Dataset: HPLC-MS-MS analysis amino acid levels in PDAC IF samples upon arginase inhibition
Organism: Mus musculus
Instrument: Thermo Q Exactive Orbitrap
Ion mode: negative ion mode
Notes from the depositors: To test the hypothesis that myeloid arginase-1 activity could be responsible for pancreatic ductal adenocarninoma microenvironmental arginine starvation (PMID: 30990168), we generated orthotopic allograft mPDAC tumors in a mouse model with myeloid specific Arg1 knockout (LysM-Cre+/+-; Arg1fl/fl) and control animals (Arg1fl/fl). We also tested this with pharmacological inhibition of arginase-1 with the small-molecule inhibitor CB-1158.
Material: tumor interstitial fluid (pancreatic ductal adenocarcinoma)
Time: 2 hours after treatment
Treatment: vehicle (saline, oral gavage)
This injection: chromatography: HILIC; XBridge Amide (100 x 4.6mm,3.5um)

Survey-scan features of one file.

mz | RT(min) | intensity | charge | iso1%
66.0097 | 0.11 | 9.8e4 | - | -
86.0000 | 0.11 | 7.8e4 | - | -
162.9399 | 0.11 | 6.1e4 | - | -
130.9923 | 0.11 | 4.4e4 | - | -
61.9900 | 0.11 | 1.5e4 | - | -
153.8687 | 0.13 | 2.6e5 | - | -
155.8658 | 0.13 | 1.6e5 | - | -
73.0296 | 0.21 | 4.6e5 | - | -
125.9001 | 0.23 | 5.0e5 | - | -
167.8369 | 0.23 | 2.8e5 | - | -
171.8317 | 0.23 | 1.7e5 | - | -
214.8329 | 0.23 | 1.6e4 | - | -
114.9207 | 0.34 | 1.8e4 | - | -
73.0296 | 0.39 | 4.8e5 | - | -
160.8685 | 0.39 | 6.2e4 | - | -
105.0193 | 0.39 | 6.0e4 | - | -
134.9001 | 0.39 | 1.7e4 | - | -
140.9725 | 0.41 | 2.1e4 | - | -
223.7983 | 0.41 | 1.7e4 | - | -
272.8831 | 0.44 | 5.3e4 | - | -
162.8663 | 0.44 | 2.2e4 | - | -
237.9525 | 0.44 | 1.6e4 | - | -
158.8710 | 0.47 | 7.8e4 | - | -
268.7789 | 0.47 | 1.5e4 | - | -
169.8342 | 0.49 | 3.5e5 | - | -
156.9976 | 0.49 | 6.6e4 | - | -
141.0118 | 0.49 | 5.5e4 | - | -
236.9529 | 0.54 | 1.1e5 | - | -
195.9059 | 0.56 | 4.8e4 | - | -
217.0117 | 0.56 | 2.2e4 | - | -
140.9564 | 0.56 | 1.7e4 | - | -
289.9085 | 0.59 | 1.6e4 | - | -
99.9256 | 0.59 | 1.5e4 | - | -
156.9842 | 0.62 | 3.9e4 | - | -
119.0306 | 0.62 | 2.6e4 | - | -
156.9976 | 0.64 | 6.6e4 | - | -
60.0198 | 0.72 | 3.0e4 | - | -
169.8776 | 0.74 | 6.2e4 | - | -
156.9843 | 0.74 | 4.2e4 | - | -
166.8363 | 0.74 | 1.5e4 | - | -
105.0193 | 0.77 | 5.6e4 | - | -
141.0115 | 0.80 | 6.2e4 | - | -
134.0361 | 0.80 | 1.6e4 | - | -
186.0773 | 0.80 | 1.5e4 | - | -
61.0199 | 0.85 | 3.5e4 | - | -
73.0296 | 1.03 | 4.8e5 | - | -
83.0254 | 1.03 | 4.1e5 | - | -
105.0193 | 1.03 | 5.9e4 | - | -
61.0203 | 1.03 | 4.4e4 | - | -
146.9831 | 1.03 | 2.1e4 | - | -
114.9207 | 1.05 | 2.2e4 | - | -
134.8907 | 1.08 | 1.5e4 | - | -
60.0198 | 1.13 | 2.9e4 | - | -
73.0296 | 1.15 | 4.9e5 | - | -
156.9976 | 1.15 | 7.3e4 | - | -
118.9864 | 1.20 | 1.5e4 | - | -
169.8777 | 1.23 | 6.9e4 | - | -
141.0118 | 1.23 | 6.0e4 | - | -
156.9853 | 1.23 | 5.0e4 | - | -
121.0313 | 1.23 | 3.5e4 | - | -
119.0307 | 1.23 | 3.0e4 | - | -
89.0474 | 1.23 | 1.9e4 | - | -
178.8434 | 1.23 | 1.5e4 | - | -
256.9608 | 1.25 | 1.5e4 | - | -
83.0254 | 1.28 | 4.1e5 | - | -
140.9728 | 1.28 | 2.1e4 | - | -
61.0202 | 1.31 | 3.4e4 | - | -
143.0357 | 1.31 | 3.1e4 | - | -
99.0087 | 1.31 | 2.8e4 | - | -
114.9208 | 1.31 | 2.3e4 | - | -
156.9181 | 1.31 | 1.9e4 | - | -
178.8433 | 1.33 | 1.7e4 | - | -
328.9592 | 1.38 | 4.9e4 | - | -
364.8898 | 1.38 | 3.2e4 | - | -
330.9561 | 1.38 | 2.5e4 | - | -
117.9759 | 1.38 | 1.6e4 | - | -
346.8792 | 1.41 | 2.0e4 | - | -
233.9242 | 1.41 | 1.7e4 | - | -
73.0296 | 1.43 | 4.8e5 | - | -
105.0193 | 1.43 | 6.0e4 | - | -
89.0559 | 1.43 | 2.3e4 | - | -
89.0019 | 1.43 | 1.8e4 | - | -
130.0924 | 1.43 | 1.8e4 | - | -
119.0308 | 1.51 | 2.7e4 | - | -
60.0184 | 1.51 | 1.8e4 | - | -
83.0254 | 1.64 | 4.0e5 | - | -
156.9842 | 1.64 | 4.6e4 | - | -
140.9545 | 1.64 | 2.4e4 | - | -
114.9207 | 1.69 | 1.7e4 | - | -
270.8984 | 1.82 | 2.0e4 | - | -
156.9977 | 1.84 | 7.6e4 | - | -
141.0118 | 1.84 | 6.4e4 | - | -
83.0254 | 1.87 | 4.0e5 | - | -
141.0117 | 1.87 | 6.0e4 | - | -
156.9856 | 1.87 | 4.2e4 | - | -
143.0358 | 1.87 | 3.7e4 | - | -
293.0286 | 1.87 | 1.8e4 | - | -
60.0197 | 1.89 | 2.5e4 | - | -
114.9207 | 1.89 | 2.0e4 | - | -
89.0019 | 1.89 | 1.9e4 | - | -
141.9238 | 1.89 | 1.5e4 | - | -
319.0081 | 1.97 | 2.8e4 | - | -
169.8776 | 2.00 | 7.2e4 | - | -
105.0193 | 2.00 | 6.2e4 | - | -
119.0310 | 2.00 | 2.9e4 | - | -
116.9726 | 2.02 | 7.2e5 | - | -
140.9551 | 2.02 | 2.5e4 | - | -
127.9966 | 2.02 | 1.9e4 | - | -
130.0922 | 2.02 | 1.7e4 | - | -
140.9978 | 2.02 | 1.7e4 | - | -
65.0127 | 2.05 | 2.7e4 | - | -
119.0315 | 2.25 | 2.3e4 | - | -
99.0086 | 2.25 | 1.9e4 | - | -
73.0296 | 2.28 | 4.9e5 | - | -
119.0393 | 2.30 | 2.4e4 | - | -
140.9727 | 2.33 | 1.7e4 | - | -
105.0193 | 2.35 | 6.1e4 | - | -
141.0116 | 2.35 | 5.7e4 | - | -
156.9817 | 2.38 | 1.9e4 | - | -
174.0038 | 2.41 | 1.7e4 | - | -
73.0296 | 2.43 | 4.7e5 | - | -
114.9208 | 2.43 | 2.0e4 | - | -
83.0254 | 2.46 | 4.3e5 | - | -
156.9854 | 2.46 | 3.1e4 | - | -
73.0296 | 2.56 | 4.9e5 | - | -
270.7784 | 2.56 | 1.9e4 | - | -
73.0296 | 2.64 | 4.9e5 | - | -
83.0254 | 2.64 | 4.2e5 | - | -
119.0728 | 2.64 | 1.5e4 | - | -
141.0116 | 2.66 | 6.1e4 | - | -
305.0822 | 2.66 | 4.7e4 | - | -
89.0376 | 2.66 | 2.6e4 | - | -
99.0087 | 2.66 | 2.1e4 | - | -
396.9838 | 2.66 | 1.7e4 | - | -
130.0416 | 2.66 | 1.6e4 | - | -
366.8868 | 2.66 | 1.5e4 | - | -
119.0308 | 2.69 | 2.7e4 | - | -
88.9938 | 2.69 | 1.7e4 | - | -
143.0362 | 2.71 | 2.8e4 | - | -
228.9934 | 2.71 | 1.7e4 | - | -
156.9390 | 2.71 | 1.5e4 | - | -
399.0073 | 2.71 | 1.5e4 | - | -
114.9205 | 2.74 | 1.9e4 | - | -
237.9526 | 2.74 | 1.6e4 | - | -
105.0192 | 2.76 | 6.4e4 | - | -
64.0066 | 2.76 | 1.5e4 | - | -
268.7790 | 2.79 | 1.6e4 | - | -
118.0228 | 2.79 | 1.5e4 | - | -
83.0254 | 2.82 | 3.9e5 | - | -
194.9059 | 2.82 | 2.9e5 | - | -
96.9697 | 2.82 | 6.0e4 | - | -
61.0202 | 2.82 | 4.7e4 | - | -
192.9115 | 2.82 | 1.7e4 | - | -
65.0163 | 2.84 | 2.9e4 | - | -
114.9207 | 2.84 | 2.1e4 | - | -
248.9734 | 2.89 | 1.2e5 | - | -
143.0362 | 2.89 | 2.9e4 | - | -
98.9667 | 2.89 | 2.5e4 | - | -
191.8582 | 2.89 | 1.7e4 | - | -
125.9002 | 2.92 | 6.5e4 | - | -
105.0192 | 2.92 | 5.6e4 | - | -
213.0559 | 2.92 | 3.7e4 | - | -
119.0310 | 2.92 | 2.5e4 | - | -
156.9978 | 2.94 | 6.9e4 | - | -
150.8897 | 3.00 | 1.8e4 | - | -
89.0285 | 3.00 | 1.5e4 | - | -
89.0276 | 3.02 | 3.2e4 | - | -
277.0072 | 3.05 | 3.2e4 | - | -
118.9270 | 3.05 | 2.5e4 | - | -
190.9705 | 3.05 | 1.9e4 | - | -
241.0305 | 3.07 | 1.5e5 | - | -
498.9304 | 3.07 | 1.2e5 | - | -
243.0276 | 3.07 | 6.0e4 | - | -
279.0043 | 3.07 | 2.2e4 | - | -
441.2636 | 3.07 | 1.5e4 | - | -
489.2778 | 3.10 | 4.9e5 | 1 | 28
144.9649 | 3.10 | 6.2e4 | - | -
232.1708 | 3.10 | 4.7e4 | - | -
398.9370 | 3.10 | 2.9e4 | - | -
141.0792 | 3.10 | 2.2e4 | - | -
89.0559 | 3.10 | 1.6e4 | - | -
156.9848 | 3.12 | 3.9e4 | - | -
459.2942 | 3.15 | 7.2e5 | 1 | 28
298.9432 | 3.15 | 2.9e5 | - | -
473.3088 | 3.15 | 5.7e4 | 1 | 42
451.3254 | 3.15 | 3.8e4 | - | -
337.3115 | 3.15 | 3.1e4 | - | -
119.0309 | 3.15 | 2.4e4 | - | -
367.3587 | 3.15 | 2.0e4 | - | -
147.0300 | 3.15 | 1.9e4 | - | -
201.8022 | 3.15 | 1.7e4 | - | -
158.9392 | 3.18 | 7.4e5 | - | -
265.1082 | 3.18 | 1.9e5 | 1 | 13
361.2024 | 3.18 | 1.4e5 | 1 | 25
167.0715 | 3.18 | 8.2e4 | - | -
461.2101 | 3.18 | 5.2e4 | - | -
465.3397 | 3.18 | 5.1e4 | - | -
389.2162 | 3.18 | 4.7e4 | - | -
457.2787 | 3.18 | 4.4e4 | - | -
279.1240 | 3.18 | 3.9e4 | - | -
